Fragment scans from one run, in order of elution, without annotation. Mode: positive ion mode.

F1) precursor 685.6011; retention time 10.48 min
146.1068: 67
226.9477: 100
263.1195: 56
264.1245: 81
283.9727: 58
308.8831: 55
313.1795: 86
329.8335: 67
342.8420: 77
407.0276: 58
410.7463: 61
430.9230: 70
467.2435: 55
489.1079: 58
493.5549: 84
494.5459: 55
505.8164: 67
547.1519: 58
572.7953: 81
598.0327: 56
652.9184: 80
681.4440: 77
683.4249: 56
683.9536: 42
684.0807: 61

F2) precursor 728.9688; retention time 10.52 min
171.1393: 4
182.8951: 3
185.8869: 4
226.9492: 7
230.9226: 3
242.9185: 3
252.8711: 8
253.8749: 4
275.2135: 4
320.8587: 6
321.0047: 4
424.8971: 3
438.8211: 5
456.8430: 3
512.2914: 5
524.8253: 5
525.8632: 4
561.8112: 3
592.8192: 5
594.6931: 4
618.3326: 4
635.7560: 3
637.8705: 3
642.9123: 5
674.4216: 4
684.0771: 4
684.3484: 4
685.4327: 100
685.7693: 5
686.4342: 57
687.4328: 13
688.4412: 7
725.6943: 4
726.4643: 5
726.5306: 3
727.4683: 7

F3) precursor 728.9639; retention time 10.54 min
158.9648: 3
184.8875: 2
192.8605: 3
226.9487: 6
227.9477: 2
236.9230: 2
243.9346: 2
252.8811: 2
298.9123: 2
306.8199: 2
318.8660: 3
321.8655: 2
352.8914: 2
353.9053: 3
358.9404: 3
362.9259: 2
388.8414: 4
407.8842: 2
454.8597: 3
457.8359: 2
474.7950: 3
495.5610: 2
591.8345: 2
592.8082: 4
593.8091: 2
627.1055: 2
660.8123: 3
665.9476: 2
685.4339: 100
685.6229: 2
685.6688: 2
686.4352: 59
687.4388: 13
688.4375: 3
725.5169: 5
726.5143: 3

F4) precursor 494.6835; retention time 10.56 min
156.9424: 19
158.9652: 62
226.9012: 21
226.9523: 100
245.9012: 19
260.1337: 30
272.3175: 19
288.9163: 25
292.9050: 20
294.9282: 25
318.8141: 25
346.9917: 23
361.7985: 22
362.9288: 28
381.8010: 23
382.8849: 20
407.1989: 21
442.9700: 36
448.2782: 71
449.2760: 17
453.7855: 25
469.8401: 22
471.7901: 22
489.8069: 34
492.5533: 24

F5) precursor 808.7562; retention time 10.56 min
45.9399: 9
50.0311: 6
146.1161: 100
147.1180: 7
158.9617: 7
226.9506: 26
286.8158: 6
286.8529: 7
294.9456: 7
356.8260: 8
362.9248: 11
393.2947: 6
420.8382: 9
420.8872: 10
436.7171: 7
462.3591: 8
487.8618: 8
489.8377: 6
500.8855: 7
524.8177: 7
536.9288: 7
592.8060: 9
607.9090: 6
615.0849: 6
667.3330: 6
696.7725: 12
702.7589: 6
711.3802: 7
719.8564: 6
761.4688: 6
762.7271: 7
762.7656: 6
765.2247: 6
770.8674: 6
772.3768: 7
804.5834: 8

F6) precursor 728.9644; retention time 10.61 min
184.8854: 2
226.9498: 7
456.8373: 4
592.8087: 2
685.4358: 100
686.4399: 54
686.5449: 2
687.4418: 13
687.5167: 3
688.4387: 3
690.0518: 2
703.4477: 4

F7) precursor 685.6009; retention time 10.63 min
226.9506: 100

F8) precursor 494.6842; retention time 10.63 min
158.9623: 8
226.9478: 100
228.8773: 9
232.8571: 8
239.2880: 8
242.2798: 10
242.8541: 14
270.3090: 17
271.3156: 10
290.7890: 10
294.9547: 9
318.7880: 8
319.8016: 10
321.8622: 8
341.1609: 8
362.9231: 11
379.7935: 8
425.3234: 9
448.2495: 8
451.0899: 10
453.7697: 13
455.0807: 10
471.7860: 11
492.5365: 15

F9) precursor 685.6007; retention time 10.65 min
226.9479: 100
243.9377: 64

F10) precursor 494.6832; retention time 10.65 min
156.9117: 14
180.0883: 17
184.8848: 13
215.7820: 14
217.0088: 13
226.9476: 100
242.2813: 28
247.7762: 13
270.3113: 11
272.8026: 12
274.7851: 12
289.1484: 12
294.9388: 15
350.7634: 12
355.2695: 19
362.9272: 20
365.4326: 18
381.8090: 19
382.7935: 12
430.9238: 24
453.7798: 9
489.8001: 15
492.5377: 22

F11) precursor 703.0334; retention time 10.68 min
90.9787: 2
158.9626: 20
226.0319: 3
226.9493: 35
228.9619: 3
229.1155: 3
230.9236: 2
242.9235: 3
251.1339: 3
294.9391: 9
296.9478: 3
362.9251: 37
363.9284: 4
364.9351: 5
396.0496: 3
419.0220: 2
419.3236: 4
430.9130: 100
431.9179: 4
431.9755: 3
432.9223: 4
498.1883: 3
498.8986: 21
499.9009: 5
500.8723: 4
537.2916: 3
551.3306: 4
566.8900: 17
570.3802: 4
610.7617: 3
625.3932: 3
634.8770: 7
644.3745: 3
663.4547: 7
700.3793: 3
701.4040: 43

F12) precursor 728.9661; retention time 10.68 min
252.8667: 2
524.8289: 3
685.4338: 100
686.4368: 56
687.4413: 15
688.4493: 2

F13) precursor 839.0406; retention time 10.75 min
158.9621: 24
173.0830: 21
175.1108: 8
177.1239: 9
179.1499: 9
226.9497: 97
227.9584: 10
249.7704: 8
294.9362: 23
298.9476: 7
360.2360: 9
362.9241: 35
397.2353: 8
422.8897: 7
430.9154: 74
432.9326: 9
447.0041: 7
483.8775: 8
498.9036: 27
548.2912: 7
566.8886: 100
568.8872: 10
605.8046: 7
634.8782: 48
635.9020: 14
640.6620: 9
686.8041: 8
702.8613: 75
703.8646: 11
751.7555: 8
769.4080: 8
770.5788: 10
770.8510: 21
776.7460: 8
806.9211: 7
835.5469: 10

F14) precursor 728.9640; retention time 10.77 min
226.9493: 8
684.3132: 2
685.3448: 2
685.4361: 100
686.4387: 74
687.4392: 18

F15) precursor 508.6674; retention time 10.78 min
158.9628: 50
226.9497: 73
251.0988: 34
252.8772: 54
256.2676: 30
257.2568: 34
269.1919: 41
284.2963: 50
303.8949: 42
305.1626: 34
314.3259: 34
363.7833: 36
375.3264: 46
376.8916: 26
439.1392: 34
440.2034: 41
441.2962: 100
442.3025: 40
442.3356: 32
451.7874: 34
474.2964: 43
483.8454: 35
489.0296: 36
505.3430: 38
506.3502: 36

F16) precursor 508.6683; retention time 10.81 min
96.8589: 27
158.9627: 34
190.9002: 32
226.9505: 38
236.7331: 34
238.9092: 37
240.2679: 41
256.2605: 32
284.2923: 53
284.3255: 29
289.9035: 32
295.9328: 26
306.8848: 30
346.3192: 29
372.8395: 25
389.1750: 32
401.9765: 38
410.4647: 29
416.9581: 28
441.2928: 100
442.2964: 37
442.8799: 41
443.2946: 35
447.8994: 31
469.8033: 35
471.7812: 29
492.5421: 29
499.3474: 32
506.7711: 29

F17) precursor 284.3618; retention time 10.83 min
98.9010: 77
133.9731: 81
149.0643: 83
228.2334: 83
235.8981: 81
243.8851: 98
245.8815: 79
265.0998: 98
265.1452: 77
269.2509: 100

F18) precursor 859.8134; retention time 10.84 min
170.9967: 6
178.0722: 6
204.9577: 7
226.9490: 19
227.9569: 6
311.9981: 7
315.1561: 11
316.2240: 9
320.8656: 14
385.1964: 6
407.4947: 6
422.0706: 6
439.2792: 13
441.2950: 100
441.3564: 8
442.3000: 53
443.2998: 9
444.3057: 7
466.5309: 7
470.8225: 7
482.3147: 7
498.8974: 6
520.5930: 6
522.5925: 17
522.6522: 7
556.8472: 6
566.9027: 7
592.8087: 6
646.7557: 6
660.7924: 6
665.2087: 6
679.5508: 6
696.8224: 6
785.1151: 7
796.2523: 8
796.7832: 7

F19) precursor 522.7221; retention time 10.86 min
150.0621: 3
182.9498: 2
184.9310: 4
219.9872: 3
227.0013: 2
252.9360: 2
258.2546: 2
269.7553: 2
273.9563: 2
306.9814: 3
318.9601: 2
320.9409: 7
330.9324: 2
339.2884: 2
347.8854: 2
350.8955: 2
363.0011: 2
374.3062: 2
386.9624: 2
388.9544: 4
389.9453: 2
420.8598: 2
441.4082: 2
442.4219: 2
444.9915: 3
456.9546: 2
457.9931: 2
480.5788: 2
490.9369: 2
493.6752: 2
507.6561: 2
519.9604: 2
520.4553: 2
520.7070: 5
522.7286: 100

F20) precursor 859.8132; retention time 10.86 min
135.0837: 4
159.0091: 5
199.0185: 3
211.2219: 3
227.0060: 11
228.0134: 3
232.9812: 4
248.8726: 3
271.0482: 4
287.0137: 3
315.2378: 3
316.2350: 4
323.1467: 4
363.0174: 5
363.9157: 4
377.2543: 3
384.8820: 3
430.9077: 3
431.0123: 3
439.4006: 6
441.4100: 100
442.1784: 3
442.4178: 30
443.4135: 6
445.4367: 4
453.2810: 4
456.9543: 4
497.5039: 3
499.0235: 4
504.4991: 5
522.7264: 3
592.9448: 3
693.9056: 3
728.9825: 4
798.0096: 3
855.0576: 4

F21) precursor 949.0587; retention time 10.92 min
158.9598: 25
226.9471: 24
268.9764: 11
272.2013: 8
273.9411: 8
284.3222: 10
294.9407: 10
315.1578: 15
316.1599: 11
354.8907: 11
362.9124: 10
388.8531: 9
393.3087: 8
430.9016: 14
441.2946: 100
442.2975: 34
467.5480: 11
498.8939: 9
520.2435: 9
530.5364: 11
533.5051: 9
534.4387: 10
586.2671: 10
592.8045: 8
609.8067: 11
613.2816: 11
664.2844: 8
676.8828: 9
687.8770: 10
766.7964: 9
812.8400: 9
823.7576: 9
838.3196: 9
864.3179: 11
878.5245: 8
944.5110: 8

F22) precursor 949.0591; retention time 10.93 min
148.0156: 7
227.0068: 15
271.0504: 7
283.2921: 6
302.2473: 7
315.2371: 6
324.9018: 6
329.3481: 7
337.0548: 8
337.9361: 6
363.0284: 11
378.9953: 6
390.9502: 6
403.1706: 6
406.0656: 9
422.2526: 8
431.0286: 6
441.4070: 100
442.4164: 33
443.4027: 8
456.9473: 6
459.4161: 6
465.3272: 7
486.0128: 6
511.9067: 7
530.6676: 17
641.3644: 6
648.0310: 6
652.0353: 6
666.3605: 6
669.6584: 6
758.1057: 8
783.0201: 6
812.8881: 6
825.9882: 6
882.0880: 7

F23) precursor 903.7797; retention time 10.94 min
80.0381: 6
101.1302: 6
159.0035: 10
227.0080: 100
246.2194: 6
295.1946: 7
355.0347: 7
363.0174: 21
431.0145: 17
432.0273: 9
441.4034: 10
460.3365: 8
473.3439: 6
481.6753: 7
492.5558: 8
520.3767: 11
532.4017: 7
547.3942: 9
567.0298: 20
581.4239: 13
595.4549: 7
605.3968: 9
607.4248: 10
623.6180: 7
626.4182: 13
631.4113: 7
634.4415: 12
635.0369: 10
635.4548: 8
703.0398: 33
771.0486: 16
788.8517: 7
792.9102: 8
834.5171: 7
847.5230: 7
901.8060: 9

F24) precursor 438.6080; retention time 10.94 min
171.0589: 49
184.9351: 58
189.0589: 48
234.0423: 55
242.9848: 41
249.1360: 43
262.9715: 67
272.9781: 50
301.2515: 45
306.9617: 45
315.2415: 73
316.2414: 100
318.8024: 73
371.2529: 27
373.2586: 42
375.3961: 41
384.3587: 28
390.7967: 52
393.1574: 57
395.4341: 50
407.8887: 56
433.3357: 41
436.3368: 43

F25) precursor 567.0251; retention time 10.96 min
159.0447: 21
160.0468: 4
221.2221: 3
227.0691: 100
227.1123: 4
230.0828: 4
231.0562: 3
245.1396: 4
253.0085: 4
258.2556: 3
283.3104: 4
295.0912: 38
307.0572: 4
308.0243: 4
322.0304: 4
340.1008: 4
349.0363: 3
351.0775: 3
352.0667: 3
363.1142: 86
364.1187: 7
370.1412: 4
377.6787: 4
389.0509: 3
431.1355: 70
432.1367: 5
433.1455: 6
441.5402: 6
496.5520: 4
499.1684: 9
499.2218: 4
502.7555: 4
522.8448: 3
525.6376: 3
530.8009: 4
534.6172: 4

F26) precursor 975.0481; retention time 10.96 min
159.0462: 22
227.0676: 100
227.1119: 10
228.0790: 9
243.0432: 8
244.0591: 8
259.0464: 9
295.0934: 17
315.3772: 9
319.1289: 8
363.1127: 14
365.1254: 8
431.1420: 20
433.1359: 8
435.1104: 9
441.5263: 27
454.4354: 8
466.7715: 26
467.7813: 23
468.4278: 8
494.8157: 11
567.1929: 19
635.1979: 9
643.8363: 9
651.1260: 10
701.8096: 9
703.2354: 11
707.0353: 8
707.1941: 8
713.8381: 8
770.2559: 9
839.2783: 23
869.2665: 10
874.7634: 8
907.2885: 15
928.1351: 9

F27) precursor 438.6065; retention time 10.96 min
170.1110: 90
189.1147: 90
262.9703: 84
301.1656: 92
301.3401: 100
315.3171: 78
323.0367: 80
371.3587: 58
372.3391: 80
372.3699: 84
392.2242: 72
406.7554: 92
407.3338: 76

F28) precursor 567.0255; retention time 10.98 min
70.0095: 3
159.0449: 21
160.0485: 3
162.9362: 3
227.0215: 4
227.0680: 99
228.0692: 6
269.1046: 4
293.0677: 3
295.0894: 22
299.1759: 3
362.8698: 3
363.1142: 100
364.1224: 4
365.1164: 4
375.0953: 4
431.1392: 62
432.1392: 5
441.5206: 5
457.0712: 3
496.0383: 4
499.1666: 9
523.3951: 3
532.6321: 3
533.6001: 3
533.6518: 4
534.5996: 3
536.8483: 3
550.2947: 3
563.8696: 3
564.9005: 5

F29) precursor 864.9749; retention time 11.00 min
182.9916: 9
203.2531: 6
218.2183: 8
219.0396: 8
227.0661: 30
253.0103: 8
315.3141: 6
317.3323: 9
323.0322: 6
324.7590: 7
359.4005: 6
363.1132: 7
385.3044: 8
389.0490: 7
441.5301: 77
442.5304: 100
443.5295: 47
444.5379: 10
447.0353: 8
457.0868: 9
461.5598: 7
496.3000: 8
505.6620: 6
515.0030: 6
557.0826: 7
589.6432: 7
591.5802: 6
597.2477: 7
636.2120: 7
661.1489: 6
662.1616: 6
729.1761: 6
731.0963: 7
779.6786: 7
793.0549: 7
862.0494: 7

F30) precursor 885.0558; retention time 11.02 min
227.0672: 37
274.7017: 9
280.9200: 8
307.0472: 9
321.0293: 9
375.0838: 7
406.0497: 9
415.4954: 9
424.0529: 9
432.1345: 8
441.5395: 8
448.1351: 8
456.9989: 7
466.7777: 100
467.7796: 51
468.7876: 14
476.4642: 9
494.8345: 8
499.1745: 13
521.4749: 7
525.0909: 10
549.5306: 13
565.5444: 8
568.2130: 9
575.5782: 10
584.1787: 7
591.5663: 8
592.5668: 13
607.5543: 13
609.5905: 9
610.5925: 11
659.1528: 12
710.1048: 7
725.1013: 8
801.2615: 7
882.1489: 8

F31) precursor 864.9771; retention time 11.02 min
159.0468: 14
227.0677: 24
253.0143: 5
254.0025: 6
275.0020: 5
275.3455: 7
277.0031: 5
279.3273: 7
315.3176: 6
317.3268: 6
321.0290: 12
325.3297: 5
353.0392: 5
363.1113: 13
389.0432: 10
439.3864: 6
441.5251: 51
442.5282: 100
443.5337: 36
444.5446: 6
447.5448: 5
457.0798: 5
472.0896: 5
499.1670: 6
520.0983: 7
525.1685: 5
569.6708: 6
593.1387: 7
619.7389: 6
635.7702: 5
704.2336: 6
729.1738: 5
790.1591: 7
797.1782: 8
797.2485: 5
813.2133: 6

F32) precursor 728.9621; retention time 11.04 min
53.9924: 6
108.1357: 6
159.0437: 5
184.9812: 7
189.1096: 5
227.0678: 12
253.0031: 10
263.2583: 5
271.1071: 5
295.0976: 6
312.3693: 5
322.0311: 6
347.7921: 5
421.1105: 7
423.0901: 5
431.1569: 9
457.0738: 12
457.1098: 5
480.7021: 5
499.5209: 5
504.9775: 5
523.1039: 5
525.0972: 8
567.2029: 6
593.1184: 5
641.7733: 5
650.5585: 5
658.3202: 5
661.1736: 5
685.7916: 100
686.4273: 5
686.7952: 54
687.7951: 17
690.4547: 5
726.8557: 5
726.8986: 11

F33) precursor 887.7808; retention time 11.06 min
159.0434: 6
171.0365: 7
217.0343: 6
227.0666: 26
229.2229: 6
234.2659: 6
291.2534: 5
316.8744: 6
363.1137: 10
389.0472: 6
397.4300: 6
414.9794: 7
431.1388: 6
436.0410: 6
441.5258: 8
442.5209: 6
455.0721: 7
458.6935: 9
466.7764: 100
467.7768: 33
469.4278: 6
508.9029: 6
516.1548: 6
531.5133: 6
549.5370: 18
571.5101: 6
591.5668: 18
609.5833: 18
662.1398: 6
681.3755: 6
685.0911: 8
720.2083: 6
823.1487: 7
841.1758: 6
874.2921: 6
886.1256: 6

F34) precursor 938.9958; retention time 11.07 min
118.1212: 9
146.1498: 9
159.0515: 12
227.0677: 67
227.1058: 14
229.1385: 9
264.9886: 9
295.0930: 9
321.0236: 9
349.4268: 11
363.1165: 12
392.9065: 9
431.1410: 24
433.0570: 9
441.5269: 19
459.9308: 9
461.1099: 9
463.4727: 10
522.8705: 100
523.8688: 40
524.3921: 9
524.8784: 14
525.2222: 12
554.5189: 10
613.5482: 10
629.8245: 10
635.2018: 27
659.6269: 12
665.5517: 15
703.2377: 11
773.3086: 11
800.7979: 10
891.6843: 10
907.2919: 9
908.2277: 10
925.1713: 9

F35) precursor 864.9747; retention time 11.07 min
159.0423: 15
203.2584: 8
217.0285: 8
227.0707: 28
251.0156: 7
253.0035: 18
275.2095: 7
321.0225: 13
350.9879: 8
363.1081: 8
387.9657: 8
389.0444: 7
390.0507: 12
429.6913: 11
435.9869: 7
440.7596: 8
441.5236: 86
442.4623: 9
442.5299: 100
443.5350: 43
444.5390: 30
481.3777: 7
489.1357: 10
537.5256: 8
567.1810: 8
594.1174: 8
595.0980: 8
703.2151: 10
745.5871: 9
792.7619: 9
795.9546: 7
797.1818: 9
813.2742: 7
815.2795: 8
839.2542: 9
863.0438: 8

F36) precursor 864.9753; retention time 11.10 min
159.0454: 7
171.0907: 8
208.0713: 9
211.8445: 7
227.0661: 12
242.7290: 8
253.0091: 7
271.0302: 9
271.1614: 7
289.1938: 8
295.0976: 8
315.3196: 15
316.3229: 8
321.0287: 12
356.2767: 8
363.1129: 7
383.3706: 7
387.9723: 7
389.0347: 7
431.1396: 7
441.5238: 62
442.5307: 100
443.5327: 46
444.5336: 11
447.0836: 8
562.6336: 7
565.5510: 8
567.1841: 10
591.5496: 7
661.1507: 10
675.1310: 7
703.2387: 9
729.1779: 14
737.2313: 7
795.9689: 7
797.2424: 7

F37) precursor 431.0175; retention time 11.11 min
104.8932: 6
159.0438: 19
163.1443: 7
163.9871: 6
184.9854: 5
227.0674: 100
229.0815: 6
253.0065: 12
310.0750: 6
318.1052: 5
321.0318: 13
363.1093: 11
384.3546: 7
398.1842: 5
428.5240: 6

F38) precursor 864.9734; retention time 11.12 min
79.0614: 6
159.0432: 5
205.2500: 6
227.0666: 19
253.0085: 5
289.9292: 5
315.3169: 5
317.3174: 6
321.0484: 6
363.1254: 5
389.0524: 11
423.3839: 6
431.1333: 7
441.2360: 6
441.5244: 53
442.5291: 100
443.5329: 36
444.5348: 8
457.0849: 9
458.0667: 5
459.5464: 5
491.0924: 6
566.9690: 7
609.6141: 5
619.0834: 6
635.2216: 6
662.1344: 5
687.0723: 6
703.2443: 5
774.3494: 5
784.2084: 8
795.2017: 5
818.2150: 5
822.8799: 6
829.0076: 6
863.0317: 5

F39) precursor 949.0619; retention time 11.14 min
146.0970: 6
159.0475: 6
227.0683: 16
243.0495: 7
266.0951: 5
315.3243: 6
363.1180: 10
410.3975: 5
431.1388: 10
437.4225: 6
438.7307: 10
441.5255: 100
442.5281: 28
443.5409: 5
445.3779: 5
457.5032: 6
465.5284: 5
516.1597: 5
530.8069: 12
530.8586: 5
534.7740: 5
539.6420: 5
552.6504: 5
574.5606: 5
608.7009: 7
616.5258: 5
624.6096: 6
624.9033: 6
635.2324: 6
669.6460: 6
672.5444: 5
677.2280: 5
771.2621: 8
807.0698: 6
815.3995: 5
907.5265: 7

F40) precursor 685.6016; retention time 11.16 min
105.9211: 20
133.0511: 21
138.1793: 22
227.0654: 100
232.2737: 20
235.2493: 24
243.0494: 19
263.2657: 27
265.1144: 21
296.0870: 21
342.9512: 20
353.0190: 21
371.0601: 21
379.0951: 20
380.1152: 27
423.0923: 22
439.9607: 20
450.4749: 24
522.8602: 23
526.8054: 22
554.1896: 23
599.1442: 20
603.0197: 19
607.1921: 25
612.7335: 23
615.1110: 27
618.7356: 20
621.5714: 26
655.7707: 20
663.2761: 19
665.7806: 19
669.0156: 21
671.8043: 28
676.3167: 22
683.3380: 20
683.9656: 21

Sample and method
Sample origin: Cyanobacteria
Instrument: maXis
Preparation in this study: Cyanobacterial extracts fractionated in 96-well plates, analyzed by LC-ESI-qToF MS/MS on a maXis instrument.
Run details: method: LC-ESI-qToF MS/MS, maXis
Project: Cyanobacteria
